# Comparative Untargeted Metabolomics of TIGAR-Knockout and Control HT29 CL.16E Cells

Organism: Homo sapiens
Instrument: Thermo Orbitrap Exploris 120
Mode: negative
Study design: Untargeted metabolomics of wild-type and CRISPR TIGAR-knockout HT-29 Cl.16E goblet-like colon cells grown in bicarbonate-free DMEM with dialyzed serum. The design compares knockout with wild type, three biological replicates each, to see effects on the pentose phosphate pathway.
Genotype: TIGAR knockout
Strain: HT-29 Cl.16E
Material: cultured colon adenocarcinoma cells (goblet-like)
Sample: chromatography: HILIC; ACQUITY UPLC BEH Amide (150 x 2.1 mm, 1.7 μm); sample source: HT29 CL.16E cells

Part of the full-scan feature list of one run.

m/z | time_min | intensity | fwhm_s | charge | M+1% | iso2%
619.0697 | 4.82 | 6.3e5 | 2 | 1 | 19 | -
164.9549 | 4.83 | 2.2e6 | 2 | 1 | 6 | -
85.0295 | 4.83 | 1.1e6 | 2 | - | - | -
352.9963 | 4.83 | 6.9e5 | 2 | - | - | -
172.0251 | 4.84 | 1.4e6 | 2 | 1 | 9 | -
134.0176 | 4.84 | 5.8e6 | 5 | 1 | 2 | -
89.0244 | 4.84 | 5.8e6 | 1 | - | - | -
101.0244 | 4.84 | 1.5e6 | 2 | - | - | -
236.9880 | 4.84 | 9.3e5 | 4 | - | - | -
308.9920 | 4.84 | 7.0e5 | 2 | - | - | -
302.0994 | 4.84 | 5.4e5 | 2 | - | - | -
275.0216 | 4.85 | 1.0e6 | 3 | 1 | 11 | -
95.9802 | 4.85 | 1.0e6 | 14 | - | - | -
355.0332 | 4.85 | 5.9e5 | 3 | - | - | -
320.0672 | 4.85 | 1.9e6 | 4 | - | - | -
151.0183 | 4.86 | 6.8e5 | 2 | - | - | -
276.9731 | 4.86 | 1.3e6 | 2 | - | - | -
72.9931 | 4.87 | 1.7e6 | 6 | - | - | -
113.0244 | 4.87 | 2.9e6 | 5 | 1 | 6 | -
367.1048 | 4.87 | 2.5e6 | 4 | 1 | 12 | -
101.0244 | 4.87 | 2.1e6 | 4 | - | - | -
119.0350 | 4.87 | 1.2e6 | 7 | - | - | -
326.0432 | 4.87 | 1.1e6 | 8 | 1 | 10 | -
366.1084 | 4.87 | 7.2e5 | 4 | 1 | 18 | 43
278.9814 | 4.87 | 5.8e5 | 6 | - | - | -
535.0810 | 4.87 | 1.3e6 | 2 | 1 | 21 | -
134.8946 | 4.87 | 8.7e5 | 1 | - | - | -
275.0539 | 4.87 | 6.8e5 | 1 | - | - | -
198.0327 | 4.88 | 2.9e6 | 2 | - | - | -
87.0087 | 4.88 | 2.2e6 | 2 | - | - | -
134.0472 | 4.88 | 1.9e6 | 2 | - | - | -
85.0295 | 4.88 | 1.6e6 | 5 | - | - | -
200.0298 | 4.88 | 1.1e6 | 10 | - | - | -
225.0517 | 4.88 | 6.5e5 | 3 | - | - | -
73.0295 | 4.88 | 4.7e5 | 6 | - | - | -
179.0561 | 4.88 | 3.6e6 | 5 | 1 | 8 | -
119.0170 | 4.89 | 5.8e6 | 3 | - | - | -
242.0800 | 4.89 | 2.9e6 | 2 | 1 | 7 | -
193.0354 | 4.89 | 2.4e6 | 5 | 1 | 8 | -
268.1303 | 4.89 | 6.8e5 | 50 | - | - | -
143.0350 | 4.89 | 6.1e5 | 6 | - | - | -
161.0455 | 4.89 | 8.7e5 | 7 | - | - | -
353.0531 | 4.89 | 6.5e5 | 6 | - | - | -
129.0194 | 4.89 | 6.5e5 | 3 | - | - | -
131.0350 | 4.89 | 5.7e5 | 6 | - | - | -
87.0087 | 4.90 | 2.8e6 | 2 | 1 | 3 | -
394.1463 | 4.90 | 6.8e5 | 2 | - | - | -
182.0224 | 4.90 | 6.1e5 | 4 | - | - | -
134.0178 | 4.90 | 2.6e6 | 1 | - | - | -
111.0200 | 4.90 | 1.0e6 | 14 | - | - | -
179.0561 | 4.91 | 2.7e6 | 2 | - | - | -
580.1026 | 4.91 | 1.0e6 | 6 | 1 | 25 | 9
297.0828 | 4.91 | 6.8e5 | 2 | 1 | 14 | -
320.0923 | 4.91 | 1.7e6 | 3 | 1 | 9 | -
198.0327 | 4.92 | 3.0e6 | 2 | - | - | -
112.0517 | 4.92 | 1.3e6 | 12 | - | - | -
134.0472 | 4.92 | 2.3e6 | 3 | - | - | -
353.0589 | 4.92 | 1.5e6 | 3 | - | - | -
172.9579 | 4.92 | 1.4e6 | 1 | - | - | -
124.0074 | 4.92 | 1.0e6 | 1 | - | - | -
111.0200 | 4.93 | 9.1e5 | 3 | - | - | -
548.1127 | 4.93 | 5.3e5 | 3 | 1 | 20 | -
119.0170 | 4.93 | 5.7e6 | 4 | - | - | -
386.0328 | 4.94 | 3.7e6 | 3 | 1 | 11 | 9
331.0719 | 4.94 | 4.7e6 | 19 | 1 | 13 | 5
165.0193 | 4.94 | 5.1e5 | 16 | - | - | -
537.0967 | 4.95 | 5.2e6 | 4 | 1 | 20 | 9
400.0792 | 4.95 | 8.1e5 | 3 | 1 | 19 | -
227.0674 | 4.95 | 6.2e5 | 6 | 1 | 10 | -
268.0447 | 4.95 | 4.9e5 | 2 | - | - | -
233.0779 | 4.96 | 1.1e6 | 3 | 1 | 14 | -
116.9285 | 4.96 | 9.7e5 | 2 | - | - | -
78.9590 | 4.96 | 5.8e5 | 7 | - | - | -
536.1126 | 4.96 | 5.3e5 | 6 | 1 | 22 | -
164.9550 | 4.96 | 2.3e6 | 6 | 1 | 4 | -
353.0290 | 4.96 | 2.2e6 | 4 | 1 | 11 | 6
375.0110 | 4.96 | 4.7e5 | 4 | - | - | -
217.0830 | 4.97 | 8.0e5 | 2 | - | - | -
197.0932 | 4.97 | 8.1e5 | 16 | - | - | -
198.0327 | 4.98 | 2.0e6 | 6 | - | - | -
403.5552 | 4.98 | 2.0e6 | 4 | 2 | 34 | -
134.0472 | 4.98 | 1.9e6 | 9 | - | - | -
808.1186 | 4.98 | 1.4e6 | 3 | 1 | 32 | 10
196.9943 | 4.98 | 1.0e6 | 6 | - | - | -
115.0037 | 4.98 | 4.7e6 | 6 | - | - | -
172.9579 | 4.98 | 2.3e6 | 2 | - | - | -
194.9058 | 4.98 | 1.9e6 | 10 | - | - | -
116.9286 | 4.98 | 1.0e6 | 4 | - | - | -
239.0344 | 4.98 | 5.7e5 | 3 | - | - | -
324.0937 | 4.98 | 5.4e5 | 4 | 1 | 12 | -
232.9247 | 4.98 | 4.9e5 | 6 | - | - | -
154.9474 | 4.99 | 2.6e6 | 8 | - | - | -
243.0623 | 4.99 | 9.2e5 | 3 | 1 | 12 | -
505.1179 | 4.99 | 8.8e5 | 3 | 1 | 21 | -
308.0559 | 4.99 | 2.2e6 | 3 | 1 | 12 | 4
225.0517 | 4.99 | 1.5e6 | 3 | 1 | 10 | -
445.1573 | 5.00 | 9.7e5 | 2 | 1 | 19 | -
287.0522 | 5.00 | 1.1e6 | 7 | 1 | 13 | -
542.0807 | 5.01 | 7.2e5 | 3 | 1 | 17 | -
164.9550 | 5.01 | 2.4e6 | 3 | - | - | -
98.9652 | 5.01 | 5.8e5 | 2 | - | - | -
233.0779 | 5.01 | 1.3e6 | 2 | 1 | 9 | -
253.0929 | 5.02 | 3.0e6 | 2 | 1 | 9 | -
182.0224 | 5.03 | 2.0e6 | 10 | - | - | -
288.1202 | 5.03 | 7.4e5 | 3 | 1 | 17 | -
198.0327 | 5.04 | 2.1e6 | 1 | - | - | -
134.8947 | 5.04 | 6.2e5 | 1 | - | - | -
134.0176 | 5.04 | 5.8e5 | 3 | - | - | -
128.0354 | 5.05 | 4.9e6 | 1 | - | - | -
243.0276 | 5.05 | 1.2e6 | 4 | 1 | 9 | -
164.9550 | 5.05 | 2.2e6 | 2 | - | - | -
78.9590 | 5.06 | 1.6e6 | 1 | - | - | -
359.0441 | 5.06 | 7.5e5 | 2 | - | - | -
337.0631 | 5.06 | 1.9e6 | 3 | - | - | -
88.0404 | 5.06 | 1.1e6 | 3 | - | - | -
353.0363 | 5.06 | 6.3e5 | 4 | 1 | 22 | -
320.0559 | 5.07 | 1.1e6 | 10 | 1 | 13 | -
308.0561 | 5.07 | 5.9e5 | 3 | - | - | -
171.0411 | 5.07 | 5.8e5 | 2 | - | - | -
352.0450 | 5.08 | 2.0e6 | 3 | 1 | 10 | 7
78.9590 | 5.08 | 3.6e6 | 4 | - | - | -
164.9550 | 5.08 | 2.4e6 | 4 | 1 | 9 | -
302.0453 | 5.08 | 1.1e6 | 6 | - | - | -
416.0530 | 5.08 | 1.1e6 | 5 | - | - | -
188.9626 | 5.08 | 8.7e5 | 4 | - | - | -
266.9400 | 5.08 | 8.6e5 | 4 | - | - | -
252.0626 | 5.08 | 8.1e5 | 5 | - | - | -
183.9707 | 5.08 | 7.9e5 | 5 | - | - | -
657.1245 | 5.08 | 4.8e5 | 3 | - | - | -
168.0278 | 5.09 | 5.1e6 | 5 | 1 | 5 | -
110.9853 | 5.09 | 1.5e6 | 2 | - | - | -
635.1424 | 5.09 | 1.4e6 | 2 | 1 | 25 | -
307.0744 | 5.09 | 1.2e6 | 3 | - | - | -
613.1604 | 5.09 | 1.0e6 | 2 | 1 | 20 | -
331.0550 | 5.09 | 1.0e6 | 4 | 1 | 20 | -
254.0783 | 5.09 | 1.0e6 | 3 | 1 | 19 | -
184.0017 | 5.09 | 9.2e5 | 5 | - | - | -
497.0933 | 5.09 | 8.8e5 | 3 | - | - | -
673.2309 | 5.09 | 8.0e5 | 4 | 1 | 28 | -
534.0971 | 5.09 | 6.7e5 | 2 | - | - | -
226.9963 | 5.09 | 6.0e5 | 6 | - | - | -
280.0204 | 5.09 | 4.7e5 | 3 | - | - | -
328.0586 | 5.09 | 5.0e6 | 3 | 1 | 10 | 5
198.0327 | 5.09 | 2.6e6 | 16 | - | - | -
200.0298 | 5.09 | 1.3e6 | 12 | - | - | -
344.0318 | 5.09 | 8.4e5 | 3 | 1 | 18 | -
143.0462 | 5.09 | 5.9e5 | 4 | - | - | -
562.0921 | 5.09 | 5.8e5 | 4 | - | - | -
272.0889 | 5.10 | 5.5e6 | 4 | 1 | 12 | -
288.0661 | 5.10 | 2.0e6 | 3 | - | - | -
418.0050 | 5.10 | 9.8e5 | 2 | - | - | -
440.1321 | 5.10 | 7.2e5 | 2 | 1 | 31 | -
614.1240 | 5.10 | 7.1e5 | 2 | - | - | -
203.0673 | 5.10 | 6.5e5 | 2 | - | - | -
219.0623 | 5.10 | 1.3e6 | 2 | 2 | 22 | -
160.0073 | 5.10 | 5.9e5 | 4 | - | - | -
611.1448 | 5.10 | 5.0e5 | 3 | - | - | -
226.0834 | 5.11 | 1.2e6 | 5 | 1 | 12 | -
74.0247 | 5.11 | 8.0e5 | 3 | - | - | -
435.1729 | 5.11 | 7.7e5 | 2 | - | - | -
364.1180 | 5.11 | 5.3e5 | 2 | - | - | -
281.0582 | 5.11 | 5.2e6 | 3 | 2 | 20 | -
585.1056 | 5.11 | 2.6e6 | 2 | 1 | 22 | 14
338.0483 | 5.11 | 1.4e6 | 2 | 1 | 14 | -
558.0644 | 5.11 | 1.3e6 | 2 | - | - | -
307.0337 | 5.11 | 9.2e5 | 2 | - | - | -
118.0509 | 5.11 | 9.0e5 | 1 | - | - | -
260.0711 | 5.11 | 8.8e5 | 6 | - | - | -
424.0486 | 5.11 | 8.4e5 | 5 | 1 | 24 | -
293.0992 | 5.11 | 5.6e5 | 2 | - | - | -
565.0918 | 5.11 | 5.4e5 | 5 | - | - | -
88.9880 | 5.12 | 3.3e6 | 1 | - | - | -
224.0677 | 5.12 | 3.2e6 | 3 | 1 | 11 | -
256.0398 | 5.12 | 9.8e5 | 2 | - | - | -
243.0987 | 5.12 | 9.5e5 | 2 | - | - | -
209.0302 | 5.12 | 7.2e5 | 2 | - | - | -
607.0879 | 5.12 | 5.8e5 | 1 | - | - | -
430.0752 | 5.12 | 5.8e5 | 3 | - | - | -
98.0247 | 5.12 | 4.9e5 | 4 | - | - | -
258.0554 | 5.12 | 1.1e6 | 2 | 1 | 21 | -
253.0466 | 5.13 | 1.6e6 | 6 | - | - | -
96.9601 | 5.13 | 6.8e5 | 5 | - | - | -
191.0198 | 5.13 | 6.3e5 | 4 | - | - | -
609.1290 | 5.13 | 6.1e5 | 2 | - | - | -
385.0125 | 5.13 | 4.8e5 | 3 | - | - | -
88.9880 | 5.13 | 5.0e6 | 2 | - | - | -
336.0508 | 5.13 | 3.3e6 | 2 | 1 | 9 | -
194.9059 | 5.13 | 1.8e6 | 3 | - | - | -
394.0558 | 5.13 | 1.7e6 | 2 | 1 | 8 | -
376.1009 | 5.13 | 1.4e6 | 2 | 1 | 14 | -
164.0387 | 5.13 | 9.5e5 | 4 | - | - | -
87.0087 | 5.13 | 7.1e5 | 7 | - | - | -
241.0119 | 5.14 | 2.5e6 | 2 | 1 | 8 | -
209.0303 | 5.14 | 1.1e6 | 1 | - | - | -
270.0732 | 5.14 | 4.7e5 | 4 | - | - | -
111.0200 | 5.14 | 2.5e6 | 1 | - | - | -
312.8556 | 5.14 | 2.1e6 | 2 | - | - | -
319.0243 | 5.14 | 2.0e6 | 3 | - | - | -
240.8708 | 5.14 | 1.3e6 | 2 | - | - | -
238.8701 | 5.14 | 1.0e6 | 2 | - | - | -
